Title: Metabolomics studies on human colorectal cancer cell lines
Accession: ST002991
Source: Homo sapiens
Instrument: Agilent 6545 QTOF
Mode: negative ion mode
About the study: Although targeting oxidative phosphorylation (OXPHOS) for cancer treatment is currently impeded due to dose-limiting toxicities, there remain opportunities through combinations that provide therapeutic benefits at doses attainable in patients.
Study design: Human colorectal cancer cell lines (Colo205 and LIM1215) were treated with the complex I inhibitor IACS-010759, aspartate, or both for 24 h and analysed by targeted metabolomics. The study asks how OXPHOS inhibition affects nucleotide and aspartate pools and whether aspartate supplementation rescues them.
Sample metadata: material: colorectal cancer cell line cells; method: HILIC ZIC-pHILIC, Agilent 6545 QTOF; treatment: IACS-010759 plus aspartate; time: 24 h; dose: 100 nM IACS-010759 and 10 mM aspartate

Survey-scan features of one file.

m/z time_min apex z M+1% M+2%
315.156 3.47 4.3e3 - - -
311.294 3.47 3.8e3 - - -
118.016 3.47 2.7e3 - - -
280.263 3.47 2.6e3 - - -
433.138 3.47 2.5e3 - - -
313.168 3.47 2.5e3 - - -
814.666 3.47 2.2e3 - - -
474.308 3.48 5.6e3 - - -
745.496 3.48 4.0e3 - - -
494.992 3.48 3.7e3 - - -
309.242 3.48 3.5e3 - - -
555.297 3.48 2.7e3 - - -
718.560 3.48 2.6e3 - - -
590.621 3.48 2.5e3 - - -
370.299 3.48 2.5e3 - - -
311.315 3.48 2.1e3 - - -
60.994 3.50 6.4e3 - - -
560.900 3.50 3.0e3 - - -
900.627 3.50 2.6e3 - - -
279.252 3.50 2.5e3 - - -
279.231 3.51 4.8e3 - - -
61.010 3.51 4.6e3 - - -
298.153 3.51 3.9e3 - - -
813.661 3.51 2.4e3 - - -
336.326 3.52 1.0e4 - - -
207.155 3.52 7.3e3 - - -
298.128 3.52 5.9e3 - - -
735.525 3.52 5.7e3 - - -
388.154 3.52 5.7e3 - - -
328.254 3.52 2.9e3 - - -
664.648 3.52 2.7e3 - - -
61.020 3.52 2.1e3 - - -
599.500 3.53 8.8e3 - - -
421.224 3.53 3.8e3 - - -
739.516 3.53 3.8e3 - - -
852.605 3.53 3.6e3 - - -
418.098 3.53 3.6e3 - - -
277.164 3.53 3.3e3 - - -
227.201 3.54 5.0e3 - - -
741.533 3.54 4.0e3 - - -
301.217 3.54 4.0e3 - - -
89.025 3.54 2.8e3 - - -
194.093 3.54 2.4e3 - - -
178.099 3.54 2.4e3 - - -
642.483 3.54 2.3e3 - - -
235.188 3.55 8.3e3 - - -
279.178 3.55 7.4e3 - - -
535.548 3.55 4.4e3 - - -
673.622 3.55 2.6e3 - - -
193.087 3.56 4.5e3 - - -
686.518 3.56 3.1e3 - - -
388.177 3.56 2.9e3 - - -
367.355 3.56 2.1e3 - - -
210.107 3.56 2.1e3 - - -
865.497 3.58 9.4e3 - - -
277.144 3.58 6.7e3 - - -
251.165 3.58 5.6e3 - - -
210.090 3.58 4.4e3 - - -
225.149 3.58 4.0e3 - - -
280.163 3.58 3.5e3 - - -
337.330 3.58 3.3e3 - - -
327.179 3.58 3.0e3 - - -
900.617 3.58 2.9e3 - - -
772.525 3.59 9.1e3 - - -
772.568 3.59 6.7e3 - - -
208.141 3.59 2.8e3 - - -
389.076 3.59 2.6e3 - - -
257.139 3.59 2.5e3 - - -
732.553 3.59 2.5e3 - - -
324.155 3.60 4.7e3 - - -
851.601 3.60 3.3e3 - - -
469.362 3.60 3.2e3 - - -
247.170 3.60 2.9e3 - - -
303.253 3.60 2.8e3 - - -
235.008 3.60 2.5e3 - - -
327.143 3.60 2.4e3 - - -
258.153 3.60 2.2e3 - - -
671.492 3.60 2.2e3 - - -
197.154 3.61 3.8e3 - - -
855.530 3.61 2.8e3 - - -
244.137 3.62 9.8e3 - - -
616.469 3.62 8.6e3 - - -
220.147 3.62 8.3e3 - - -
236.123 3.62 5.6e3 - - -
244.155 3.62 5.2e3 - - -
324.173 3.62 2.6e3 - - -
324.152 3.63 5.1e3 - - -
241.161 3.63 4.9e3 - - -
599.318 3.63 3.2e3 - - -
737.524 3.63 3.1e3 - - -
313.198 3.63 2.6e3 - - -
601.512 3.63 2.5e3 - - -
193.104 3.63 2.4e3 - - -
272.121 3.64 4.8e3 - - -
247.459 3.64 3.7e3 - - -
600.502 3.64 3.7e3 - - -
220.165 3.64 3.2e3 - - -
522.282 3.64 3.0e3 - - -
273.132 3.64 2.9e3 - - -
599.344 3.64 2.3e3 - - -
353.047 3.65 5.2e3 - - -
209.154 3.65 4.8e3 - - -
617.471 3.65 3.6e3 - - -
337.329 3.65 3.4e3 - - -
353.071 3.65 3.0e3 - - -
696.487 3.65 3.0e3 - - -
881.600 3.65 2.3e3 - - -
325.204 3.67 9.6e3 - - -
209.171 3.67 2.8e3 - - -
618.478 3.67 2.5e3 - - -
221.172 3.68 6.9e3 - - -
860.598 3.68 4.8e3 - - -
380.976 3.68 4.2e3 - - -
265.177 3.69 6.4e3 - - -
889.664 3.69 2.7e3 - - -
597.303 3.69 2.7e3 - - -
195.139 3.69 2.5e3 - - -
180.989 3.70 8.5e3 - - -
181.006 3.70 4.2e3 - - -
784.619 3.70 2.0e3 - - -
594.987 3.71 3.1e3 - - -
643.489 3.71 2.6e3 - - -
739.538 3.71 2.3e3 - - -
771.602 3.71 2.2e3 - - -
389.077 3.71 2.2e3 - - -
859.638 3.71 2.1e3 - - -
247.453 3.72 3.9e3 - - -
314.217 3.72 2.0e3 - - -
844.945 3.73 4.3e3 - - -
288.163 3.73 3.1e3 - - -
429.377 3.73 2.2e3 - - -
794.949 3.74 4.1e3 - - -
430.972 3.74 3.5e3 - - -
255.123 3.74 2.3e3 - - -
435.085 3.74 2.1e3 - - -
770.599 3.76 3.9e3 - - -
495.244 3.76 2.2e3 - - -
324.173 3.76 2.1e3 - - -
620.624 3.77 3.7e3 - - -
671.491 3.77 2.0e3 - - -
441.332 3.77 2.0e3 - - -
329.189 3.78 7.8e3 1 36 -
807.545 3.78 7.0e3 - - -
291.159 3.78 4.1e3 - - -
524.295 3.78 3.4e3 - - -
252.014 3.78 2.6e3 - - -
280.983 3.79 8.0e3 - - -
625.152 3.79 2.2e3 - - -
329.211 3.80 4.4e3 - - -
253.162 3.80 3.8e3 - - -
209.111 3.80 3.6e3 - - -
253.144 3.81 7.9e3 - - -
744.952 3.82 4.4e3 - - -
270.207 3.82 4.0e3 - - -
247.456 3.82 4.0e3 - - -
314.196 3.82 3.5e3 - - -
61.999 3.83 9.7e3 - - -
157.138 3.85 8.7e3 - - -
297.159 3.85 6.7e3 - - -
209.094 3.85 6.6e3 - - -
265.174 3.85 4.2e3 - - -
858.517 3.86 4.2e3 - - -
726.569 3.88 4.4e3 - - -
435.080 3.88 3.1e3 - - -
226.181 3.88 2.5e3 - - -
740.521 3.89 4.6e3 - - -
715.505 3.89 3.8e3 - - -
740.550 3.89 3.4e3 - - -
315.195 3.89 2.8e3 - - -
301.214 3.89 2.1e3 - - -
732.556 3.89 2.0e3 - - -
313.185 3.90 8.3e3 - - -
645.447 3.91 2.0e3 - - -
325.204 3.92 7.7e3 1 23 -
834.612 3.92 6.0e3 - - -
331.000 3.92 3.3e3 - - -
291.181 3.92 2.4e3 - - -
500.302 3.92 2.2e3 - - -
245.139 3.92 2.0e3 - - -
272.186 3.94 3.3e3 - - -
197.154 3.94 2.1e3 - - -
315.173 3.95 5.1e3 - - -
544.989 3.95 3.6e3 - - -
171.139 3.95 2.1e3 - - -
758.595 3.95 2.1e3 - - -
435.250 3.96 2.6e3 - - -
250.980 3.96 2.4e3 - - -
236.173 3.96 2.2e3 - - -
220.166 3.96 2.1e3 - - -
418.098 3.97 3.8e3 - - -
714.503 3.98 7.5e3 - - -
297.152 3.98 5.3e3 - - -
594.987 3.98 2.7e3 - - -
240.158 3.99 2.3e3 - - -
233.019 3.99 2.2e3 - - -
694.956 4.00 4.7e3 - - -
436.306 4.00 2.1e3 - - -
113.061 4.01 2.8e3 - - -
860.634 4.01 2.5e3 - - -
840.567 4.03 4.0e3 - - -
